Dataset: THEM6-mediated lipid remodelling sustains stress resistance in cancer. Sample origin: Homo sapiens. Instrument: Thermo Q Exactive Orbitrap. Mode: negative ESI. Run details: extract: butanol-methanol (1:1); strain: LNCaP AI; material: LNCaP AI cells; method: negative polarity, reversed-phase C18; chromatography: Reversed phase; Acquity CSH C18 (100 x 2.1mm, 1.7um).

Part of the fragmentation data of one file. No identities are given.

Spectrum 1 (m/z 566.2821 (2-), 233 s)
469.3066	4
468.3071	100
467.3080	8
466.3077	12
370.8244	1
352.8152	4
98.9560	4
96.9601	3

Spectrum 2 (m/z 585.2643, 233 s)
585.2603	14
466.3065	4
465.3049	100
96.9601	16

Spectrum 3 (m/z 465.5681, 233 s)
96.9602	100

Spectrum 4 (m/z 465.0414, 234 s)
96.9601	100

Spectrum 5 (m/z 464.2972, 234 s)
464.2916	1
96.9601	100
79.9571	1

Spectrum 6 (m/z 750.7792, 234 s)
637.2642	18
480.0975	19
456.8445	100
438.8348	27
420.8279	78
216.9277	26
198.9169	21
194.9467	31
176.9357	25
96.9693	32

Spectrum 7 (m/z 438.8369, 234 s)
194.1345	21
96.9697	100
87.9217	16
87.8881	17
85.0373	19
78.9952	17

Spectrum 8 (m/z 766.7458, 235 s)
724.9572	21
627.4750	23
529.5881	20
472.8143	31
454.8008	31
436.7907	100
427.7098	19
390.0880	20
295.2006	23
126.1536	17
101.0303	19
96.9697	18
73.0729	17

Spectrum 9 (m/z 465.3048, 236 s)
465.3049	100
96.9601	30

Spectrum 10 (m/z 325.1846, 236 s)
325.1844	100
156.0100	1
149.0663	1
130.9872	1

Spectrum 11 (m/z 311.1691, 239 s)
311.1690	100
276.0783	1
225.2857	1
183.0136	1
101.8985	1
99.0424	1
71.9576	1
56.9109	1

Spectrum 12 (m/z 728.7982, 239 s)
513.6779	27
437.4995	27
434.8629	100

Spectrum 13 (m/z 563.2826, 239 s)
466.3079	7
465.3047	100
96.9601	10

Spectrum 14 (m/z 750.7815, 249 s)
700.1979	24
543.5415	30
456.8449	100
438.8371	41
420.8267	76
318.8749	23
270.7261	23
255.7692	19
242.9109	20
218.1464	18
194.9470	35
96.9695	82
87.9995	21

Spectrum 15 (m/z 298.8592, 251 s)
280.0623	54
223.9450	48
91.3172	100
74.7268	46

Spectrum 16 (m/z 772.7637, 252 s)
769.4421	29
478.8375	38
460.8178	46
442.8075	100
194.9454	36
96.9693	30

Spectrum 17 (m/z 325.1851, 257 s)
325.1846	100
296.3716	1
183.0125	1
104.9592	1
102.0540	1
87.9255	1
87.8875	1

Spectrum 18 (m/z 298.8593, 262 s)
280.8076	100
276.7679	79

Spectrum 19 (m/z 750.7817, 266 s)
456.8472	100
438.8362	49
420.8258	53
336.8893	17
272.2454	13
216.9279	15
194.9469	27
127.1230	12
99.0191	12
96.9696	27

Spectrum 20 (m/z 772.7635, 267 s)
758.3601	64
734.7429	54
478.8296	64
460.8191	100
442.8058	91
424.7990	73
251.2251	53
96.9695	68
91.9094	43
83.9481	39

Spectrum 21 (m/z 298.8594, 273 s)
194.9032	87
169.0279	81
130.0047	100
128.0884	80
114.0334	77

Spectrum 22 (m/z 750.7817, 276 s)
456.8500	100
438.8359	51
420.8242	47
335.8083	12
318.8760	13
216.9268	33
202.1560	11
194.9467	22
176.9361	25
158.8210	10
96.9695	25
82.0072	10

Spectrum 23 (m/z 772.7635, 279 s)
636.1834	42
617.9272	44
540.7088	44
519.0741	58
478.8257	69
460.8177	85
442.8065	100
345.3657	45
255.9980	39
120.8853	42
96.9694	57
90.8597	38

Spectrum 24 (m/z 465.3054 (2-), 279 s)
893.8638	5
804.7422	5
661.2353	5
631.4636	5
465.3036	100
445.0444	5
299.2784	4
279.2406	5
272.0770	4
157.4437	4
96.9599	17
89.5454	5
75.5631	5
72.5223	4

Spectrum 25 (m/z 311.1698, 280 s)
311.1692	100
183.0124	1

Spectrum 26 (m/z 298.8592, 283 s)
228.0509	90
195.9169	86
139.9303	100

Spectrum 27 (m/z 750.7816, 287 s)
549.7188	15
482.0179	15
456.8472	100
438.8323	22
420.8259	60
405.6992	13
368.2916	13
325.0490	13
318.8779	14
216.9282	22
194.9458	28
96.9697	26
64.9620	10

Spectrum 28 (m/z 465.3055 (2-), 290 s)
548.1569	6
465.3034	100
236.9229	5
213.4181	6
198.5810	6
96.9602	9
91.3240	11

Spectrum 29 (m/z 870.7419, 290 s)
681.0154	100
637.8713	95
601.3499	86
576.8025	95
515.9476	82
189.2034	76
96.9697	91

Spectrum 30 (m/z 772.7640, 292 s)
542.7911	26
478.8239	37
460.8145	31
442.8086	100
424.7930	35
402.8219	23
385.0259	30
349.7269	26
336.3538	23
96.9698	31
72.9430	20
63.0348	18
